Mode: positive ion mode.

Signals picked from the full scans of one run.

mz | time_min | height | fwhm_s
311.002 | 0.13 | 5.0e4 | 9
609.238 | 0.21 | 3.3e4 | 23
304.643 | 0.21 | 2.7e4 | 11
810.340 | 0.21 | 2.3e4 | 22
154.001 | 0.21 | 1.3e4 | 17
309.986 | 0.21 | 1.0e4 | 23
235.179 | 0.31 | 4.2e4 | 15
540.947 | 0.31 | 3.3e4 | 17
1217.519 | 0.31 | 8.9e3 | 17
818.397 | 0.33 | 1.2e4 | 14
269.948 | 0.33 | 9.2e3 | 15
570.325 | 0.39 | 1.5e4 | 26
1102.619 | 0.41 | 9.1e3 | 17
376.034 | 0.48 | 9.6e3 | 47
818.414 | 0.54 | 5.8e4 | 15
540.613 | 0.54 | 4.6e4 | 11
810.939 | 0.54 | 3.4e4 | 16
810.455 | 0.54 | 2.1e4 | 11
405.210 | 0.54 | 1.8e4 | 35
811.441 | 0.54 | 1.4e4 | 16
154.000 | 0.54 | 1.4e4 | 18
405.460 | 0.54 | 1.1e4 | 10
405.205 | 0.54 | 9.5e3 | 9
307.994 | 0.56 | 5.6e4 | 28
267.951 | 0.56 | 4.1e4 | 15
235.176 | 0.56 | 2.9e4 | 15
304.634 | 0.56 | 2.2e4 | 15
405.196 | 0.56 | 1.9e4 | 21
311.992 | 0.56 | 1.9e4 | 14
405.447 | 0.56 | 1.5e4 | 9
405.201 | 0.56 | 1.2e4 | 14
153.998 | 0.56 | 1.1e4 | 15
1081.221 | 0.56 | 1.1e4 | 11
834.392 | 0.56 | 8.8e3 | 14
819.918 | 0.56 | 8.8e3 | 26
609.229 | 0.56 | 8.6e3 | 8
818.368 | 0.56 | 8.5e3 | 8
1361.265 | 0.59 | 4.4e4 | 18
304.636 | 0.59 | 1.8e4 | 16
834.911 | 0.59 | 1.6e4 | 12
269.948 | 0.59 | 1.4e4 | 8
551.353 | 0.59 | 1.1e4 | 9
309.986 | 0.59 | 1.1e4 | 11
609.314 | 0.59 | 1.0e4 | 16
1101.770 | 0.59 | 9.7e3 | 25
545.945 | 0.59 | 9.3e3 | 8
265.954 | 0.61 | 5.5e4 | 29
304.643 | 0.61 | 5.5e4 | 10
267.951 | 0.61 | 5.5e4 | 18
609.238 | 0.61 | 3.9e4 | 14
810.339 | 0.61 | 2.8e4 | 11
154.001 | 0.61 | 2.2e4 | 9
304.646 | 0.61 | 1.6e4 | 16
311.999 | 0.61 | 1.4e4 | 5
154.999 | 0.61 | 1.2e4 | 15
236.184 | 0.80 | 2.7e4 | 7
380.032 | 0.98 | 1.7e4 | 9
811.401 | 1.00 | 5.5e4 | 11
540.946 | 1.00 | 2.6e4 | 6
1495.745 | 1.00 | 1.5e4 | 12
810.956 | 1.00 | 1.4e4 | 22
818.397 | 1.00 | 1.3e4 | 25
609.231 | 1.00 | 1.2e4 | 26
611.277 | 1.00 | 1.1e4 | 9
154.000 | 1.00 | 9.9e3 | 12
405.698 | 1.00 | 9.8e3 | 6
304.643 | 1.03 | 2.4e4 | 12
380.032 | 1.11 | 1.8e4 | 9
540.612 | 1.18 | 4.7e4 | 9
834.910 | 1.18 | 2.0e4 | 9
405.201 | 1.18 | 1.4e4 | 17
1081.225 | 1.18 | 1.2e4 | 9
819.919 | 1.18 | 1.1e4 | 11
608.275 | 1.18 | 1.1e4 | 8
154.001 | 1.18 | 1.0e4 | 24
818.871 | 1.18 | 8.9e3 | 16
267.951 | 1.27 | 1.6e4 | 8
377.041 | 1.30 | 1.6e4 | 11
307.989 | 1.30 | 9.9e3 | 12
810.340 | 1.48 | 2.3e4 | 6
312.998 | 1.48 | 2.1e4 | 8
1101.632 | 1.48 | 1.7e4 | 37
405.210 | 1.48 | 1.5e4 | 6
811.441 | 1.48 | 1.2e4 | 6
405.196 | 1.59 | 5.1e4 | 8
1360.758 | 1.59 | 4.5e4 | 8
812.421 | 1.59 | 4.5e4 | 8
235.176 | 1.59 | 4.4e4 | 20
311.992 | 1.59 | 4.2e4 | 8
304.634 | 1.59 | 4.1e4 | 8
1114.554 | 1.59 | 3.9e4 | 8
405.447 | 1.59 | 3.5e4 | 8
1101.617 | 1.59 | 3.5e4 | 9
810.840 | 1.59 | 3.5e4 | 11
551.352 | 1.59 | 3.4e4 | 14
834.910 | 1.59 | 3.2e4 | 9
304.636 | 1.59 | 3.1e4 | 8
818.396 | 1.59 | 2.7e4 | 8
570.326 | 1.59 | 2.7e4 | 11
405.460 | 1.59 | 2.6e4 | 12
609.314 | 1.59 | 2.4e4 | 9
829.388 | 1.59 | 2.1e4 | 9
153.998 | 1.59 | 2.0e4 | 8
269.948 | 1.59 | 2.0e4 | 11
405.200 | 1.59 | 2.0e4 | 8
154.997 | 1.59 | 1.8e4 | 8
405.451 | 1.59 | 1.7e4 | 8
405.205 | 1.59 | 1.7e4 | 9
608.274 | 1.59 | 1.6e4 | 8
818.369 | 1.59 | 1.6e4 | 8
626.345 | 1.59 | 1.6e4 | 12
1102.774 | 1.59 | 1.5e4 | 9
378.025 | 1.59 | 1.5e4 | 8
1080.219 | 1.59 | 1.5e4 | 16
236.182 | 1.59 | 1.4e4 | 18
304.629 | 1.59 | 1.4e4 | 9
267.949 | 1.59 | 1.3e4 | 8
812.921 | 1.59 | 1.3e4 | 12
309.986 | 1.59 | 1.2e4 | 12
267.946 | 1.59 | 1.2e4 | 9
1125.546 | 1.59 | 1.2e4 | 9
405.187 | 1.59 | 1.1e4 | 12
405.218 | 1.59 | 9.2e3 | 14
1101.555 | 1.59 | 8.6e3 | 16
310.002 | 1.69 | 4.6e4 | 7
154.001 | 1.69 | 2.3e4 | 14
311.999 | 1.69 | 1.6e4 | 7
154.999 | 1.69 | 1.1e4 | 14
267.952 | 1.82 | 1.7e4 | 7
551.352 | 1.92 | 5.4e4 | 11
380.033 | 1.92 | 5.4e4 | 8
1114.556 | 1.92 | 5.3e4 | 8
641.271 | 1.92 | 4.6e4 | 9
154.001 | 1.92 | 4.3e4 | 6
834.410 | 1.92 | 4.2e4 | 8
1101.633 | 1.92 | 4.0e4 | 12
304.636 | 1.92 | 4.0e4 | 8
405.196 | 1.92 | 3.9e4 | 9
304.634 | 1.92 | 3.6e4 | 9
405.447 | 1.92 | 3.6e4 | 8
304.646 | 1.92 | 3.6e4 | 9
570.326 | 1.92 | 3.5e4 | 10
534.937 | 1.92 | 3.2e4 | 14
608.275 | 1.92 | 2.7e4 | 9
640.288 | 1.92 | 2.6e4 | 12
579.271 | 1.92 | 2.5e4 | 9
154.999 | 1.92 | 2.3e4 | 6
657.266 | 1.92 | 2.2e4 | 12
626.345 | 1.92 | 2.1e4 | 6
405.219 | 1.92 | 1.9e4 | 12
203.096 | 1.92 | 1.8e4 | 12
1495.743 | 1.92 | 1.6e4 | 17
153.999 | 1.92 | 1.6e4 | 12
405.456 | 1.92 | 1.5e4 | 14
376.029 | 1.92 | 1.5e4 | 14
154.998 | 1.92 | 1.5e4 | 10
308.977 | 1.92 | 1.4e4 | 10
550.853 | 1.92 | 1.4e4 | 12
154.997 | 1.92 | 1.3e4 | 6
405.470 | 1.92 | 1.2e4 | 8
1101.555 | 1.92 | 1.2e4 | 8
1218.521 | 1.92 | 1.2e4 | 9
540.957 | 1.92 | 1.1e4 | 9
818.875 | 1.92 | 1.1e4 | 8
155.000 | 1.92 | 1.0e4 | 6
405.438 | 1.92 | 9.8e3 | 17
235.185 | 1.92 | 9.6e3 | 11
405.186 | 1.92 | 9.2e3 | 12
1118.648 | 1.92 | 8.9e3 | 9
613.277 | 1.92 | 8.9e3 | 9
117.590 | 1.92 | 8.7e3 | 12
405.461 | 1.94 | 4.1e4 | 8
307.989 | 1.94 | 3.1e4 | 8
405.201 | 1.94 | 3.0e4 | 8
405.451 | 1.94 | 2.4e4 | 8
269.948 | 1.94 | 2.2e4 | 17
154.000 | 1.94 | 1.8e4 | 15
1080.556 | 1.94 | 1.7e4 | 14
821.910 | 1.94 | 1.5e4 | 35
153.998 | 1.94 | 1.3e4 | 11
1369.263 | 1.94 | 1.1e4 | 26
405.697 | 1.94 | 9.3e3 | 17
235.183 | 1.97 | 4.0e4 | 8
154.001 | 1.97 | 2.3e4 | 9
154.999 | 1.97 | 1.1e4 | 8
308.010 | 1.97 | 9.9e3 | 14
310.994 | 1.99 | 1.2e4 | 14
223.530 | 1.99 | 9.3e3 | 17
304.643 | 2.15 | 1.8e4 | 16
609.293 | 2.18 | 5.8e4 | 14
311.002 | 2.18 | 4.5e4 | 11
1123.649 | 2.18 | 2.5e4 | 14
307.989 | 2.18 | 9.7e3 | 10
236.184 | 2.24 | 2.5e4 | 8
1360.763 | 2.31 | 3.0e4 | 9
312.998 | 2.31 | 2.8e4 | 9
310.004 | 2.31 | 2.0e4 | 7
810.956 | 2.31 | 1.9e4 | 9
405.447 | 2.31 | 1.8e4 | 7
405.210 | 2.31 | 1.8e4 | 9
834.410 | 2.31 | 1.7e4 | 9
570.827 | 2.31 | 1.7e4 | 9
405.460 | 2.31 | 1.5e4 | 9
405.451 | 2.31 | 1.3e4 | 7
405.201 | 2.31 | 1.3e4 | 9
657.266 | 2.31 | 1.3e4 | 9
1080.551 | 2.31 | 1.3e4 | 9
376.030 | 2.31 | 1.3e4 | 16
570.326 | 2.31 | 1.2e4 | 11
818.396 | 2.31 | 1.1e4 | 12
812.923 | 2.31 | 1.1e4 | 11
829.892 | 2.31 | 1.0e4 | 9
1102.774 | 2.31 | 9.3e3 | 7
309.986 | 2.31 | 9.3e3 | 9
834.392 | 2.31 | 8.9e3 | 11
609.221 | 2.31 | 8.5e3 | 7
540.612 | 2.44 | 5.8e4 | 7
1361.264 | 2.44 | 5.2e4 | 7
235.179 | 2.44 | 4.7e4 | 5
308.005 | 2.44 | 2.8e4 | 10
812.422 | 2.44 | 2.6e4 | 7
405.196 | 2.44 | 2.6e4 | 7
811.440 | 2.44 | 2.0e4 | 7
834.911 | 2.44 | 1.8e4 | 7
269.948 | 2.44 | 1.8e4 | 7
154.001 | 2.44 | 1.7e4 | 7
570.326 | 2.44 | 1.7e4 | 7
551.352 | 2.44 | 1.6e4 | 8
811.342 | 2.44 | 1.4e4 | 19
154.998 | 2.44 | 1.2e4 | 7
1116.059 | 2.44 | 1.1e4 | 14
154.999 | 2.44 | 1.1e4 | 7
818.367 | 2.44 | 9.1e3 | 18
308.977 | 2.44 | 9.0e3 | 16
405.456 | 2.44 | 8.9e3 | 8
611.263 | 2.44 | 8.7e3 | 11
545.945 | 2.44 | 8.5e3 | 19
235.186 | 2.44 | 8.5e3 | 10
609.238 | 2.66 | 5.5e4 | 10
810.338 | 2.66 | 4.5e4 | 10
312.998 | 2.66 | 4.1e4 | 8
819.416 | 2.66 | 3.4e4 | 8
551.352 | 2.66 | 2.8e4 | 8
1219.563 | 2.66 | 2.7e4 | 17
834.910 | 2.66 | 2.6e4 | 15
307.989 | 2.66 | 2.1e4 | 8
269.947 | 2.66 | 1.7e4 | 6
609.230 | 2.66 | 1.6e4 | 8
1362.766 | 2.66 | 1.6e4 | 13
1120.729 | 2.66 | 1.5e4 | 8
308.977 | 2.66 | 1.4e4 | 8
203.096 | 2.66 | 1.2e4 | 14
265.952 | 2.66 | 1.1e4 | 8
1126.047 | 2.66 | 1.1e4 | 19
153.999 | 2.66 | 1.1e4 | 7
311.988 | 2.69 | 2.3e4 | 15
376.029 | 2.69 | 1.3e4 | 15
376.043 | 2.69 | 1.2e4 | 13
308.997 | 2.69 | 1.1e4 | 15
570.325 | 2.71 | 3.1e4 | 15
1102.621 | 2.71 | 2.2e4 | 9
1101.768 | 2.71 | 1.8e4 | 15
1081.222 | 2.71 | 1.6e4 | 15
267.949 | 2.71 | 1.5e4 | 14
154.997 | 2.71 | 1.5e4 | 13
223.528 | 2.71 | 1.0e4 | 10
405.196 | 2.80 | 4.0e4 | 7
304.634 | 2.80 | 3.9e4 | 17
235.176 | 2.80 | 3.7e4 | 17
380.032 | 2.80 | 3.3e4 | 17
269.948 | 2.80 | 2.9e4 | 7
534.936 | 2.80 | 2.9e4 | 21
570.826 | 2.80 | 2.2e4 | 15
1080.888 | 2.80 | 2.1e4 | 15
154.000 | 2.80 | 1.8e4 | 9
153.998 | 2.80 | 1.7e4 | 15
608.274 | 2.80 | 1.4e4 | 7
550.852 | 2.80 | 1.2e4 | 9
154.998 | 2.80 | 1.0e4 | 15
405.188 | 2.80 | 9.9e3 | 15
378.025 | 2.80 | 9.0e3 | 15
405.468 | 2.80 | 8.5e3 | 13
1360.762 | 2.83 | 5.4e4 | 5
551.352 | 2.83 | 5.4e4 | 11
641.271 | 2.83 | 4.9e4 | 6
834.410 | 2.83 | 4.6e4 | 6
405.209 | 2.83 | 4.5e4 | 5
1114.553 | 2.83 | 3.9e4 | 6
818.398 | 2.83 | 3.5e4 | 5
405.460 | 2.83 | 3.4e4 | 5
405.447 | 2.83 | 3.4e4 | 7
304.636 | 2.83 | 3.1e4 | 6
304.646 | 2.83 | 2.9e4 | 6
405.201 | 2.83 | 2.9e4 | 5
405.452 | 2.83 | 2.4e4 | 5
657.266 | 2.83 | 2.2e4 | 8
309.986 | 2.83 | 2.2e4 | 6
579.270 | 2.83 | 2.0e4 | 5
405.204 | 2.83 | 1.8e4 | 7
154.998 | 2.83 | 1.7e4 | 6
829.390 | 2.83 | 1.5e4 | 17
305.142 | 2.83 | 1.4e4 | 6
306.980 | 2.83 | 1.4e4 | 29
811.942 | 2.83 | 1.3e4 | 6
1495.764 | 2.83 | 1.3e4 | 17
562.344 | 2.83 | 1.2e4 | 9
1217.466 | 2.83 | 9.9e3 | 19
117.590 | 2.83 | 9.6e3 | 6
550.836 | 2.83 | 8.5e3 | 17
405.196 | 2.94 | 5.0e4 | 10
818.398 | 2.94 | 4.7e4 | 7
607.266 | 2.94 | 4.4e4 | 12
1360.760 | 2.94 | 4.3e4 | 15
405.447 | 2.94 | 4.2e4 | 10
834.411 | 2.94 | 4.1e4 | 9
1080.551 | 2.94 | 3.1e4 | 7
641.270 | 2.94 | 3.1e4 | 15
405.209 | 2.94 | 2.9e4 | 9
1495.746 | 2.94 | 2.7e4 | 9
153.998 | 2.94 | 2.5e4 | 9
405.452 | 2.94 | 2.4e4 | 7
818.370 | 2.94 | 2.3e4 | 9
579.271 | 2.94 | 2.3e4 | 10
550.851 | 2.94 | 2.0e4 | 10
625.251 | 2.94 | 1.8e4 | 9
405.460 | 2.94 | 1.7e4 | 9
640.288 | 2.94 | 1.7e4 | 12
381.035 | 2.94 | 1.1e4 | 11
1103.641 | 2.94 | 9.7e3 | 22
1280.550 | 2.94 | 9.5e3 | 21
154.996 | 2.94 | 8.9e3 | 13
405.212 | 2.97 | 4.7e4 | 14
304.637 | 2.97 | 4.6e4 | 7
405.464 | 2.97 | 4.1e4 | 12
311.992 | 2.97 | 3.6e4 | 9
304.646 | 2.97 | 3.4e4 | 7
570.326 | 2.97 | 3.1e4 | 9
269.948 | 2.97 | 2.8e4 | 7
405.201 | 2.97 | 2.7e4 | 7
378.032 | 2.97 | 2.6e4 | 9
309.986 | 2.97 | 2.2e4 | 9
405.218 | 2.97 | 1.6e4 | 17
154.000 | 2.97 | 1.5e4 | 7
203.096 | 2.97 | 1.5e4 | 12
829.393 | 2.97 | 1.3e4 | 12
1114.552 | 3.01 | 3.7e4 | 9
311.988 | 3.01 | 2.3e4 | 8
154.997 | 3.01 | 1.1e4 | 12
265.948 | 3.01 | 1.1e4 | 9
265.952 | 3.01 | 1.1e4 | 10
405.461 | 3.08 | 1.6e4 | 5
235.179 | 3.23 | 4.9e4 | 33
610.273 | 3.23 | 2.4e4 | 15
1101.617 | 3.23 | 1.9e4 | 15
1104.709 | 3.23 | 1.7e4 | 9
153.998 | 3.23 | 1.1e4 | 9
818.895 | 3.23 | 8.6e3 | 9
309.991 | 3.26 | 5.1e4 | 13
1360.764 | 3.26 | 4.3e4 | 10
312.998 | 3.26 | 3.2e4 | 8
1114.555 | 3.26 | 3.1e4 | 7
405.210 | 3.26 | 3.1e4 | 7
154.001 | 3.26 | 2.5e4 | 7
641.271 | 3.26 | 2.4e4 | 12
405.461 | 3.26 | 2.2e4 | 7
405.196 | 3.26 | 2.2e4 | 13
834.911 | 3.26 | 2.2e4 | 15
1123.720 | 3.26 | 2.1e4 | 27
551.352 | 3.26 | 2.0e4 | 12
304.636 | 3.26 | 1.9e4 | 12
405.447 | 3.26 | 1.9e4 | 13
269.948 | 3.26 | 1.7e4 | 14
657.266 | 3.26 | 1.6e4 | 12
313.992 | 3.26 | 1.6e4 | 7
405.201 | 3.26 | 1.5e4 | 12
579.270 | 3.26 | 1.5e4 | 12
309.986 | 3.26 | 1.4e4 | 7
154.999 | 3.26 | 1.3e4 | 7
305.143 | 3.26 | 1.2e4 | 9
405.451 | 3.26 | 1.1e4 | 16
811.878 | 3.26 | 1.1e4 | 13
818.372 | 3.26 | 1.0e4 | 7
203.097 | 3.26 | 1.0e4 | 23
378.040 | 3.26 | 1.0e4 | 18
829.390 | 3.26 | 9.8e3 | 19
405.205 | 3.26 | 9.5e3 | 12
236.184 | 3.34 | 5.6e4 | 23
811.376 | 3.34 | 4.2e4 | 12
811.400 | 3.34 | 3.6e4 | 15
810.342 | 3.34 | 2.1e4 | 9
541.281 | 3.34 | 1.7e4 | 11
311.988 | 3.34 | 1.6e4 | 8
154.001 | 3.34 | 1.3e4 | 5
265.949 | 3.34 | 8.6e3 | 16
405.698 | 3.34 | 8.4e3 | 6
309.004 | 3.36 | 2.9e4 | 11
540.612 | 3.46 | 3.5e4 | 8
1362.266 | 3.46 | 2.2e4 | 8
810.340 | 3.46 | 2.1e4 | 8
551.352 | 3.67 | 4.0e4 | 11
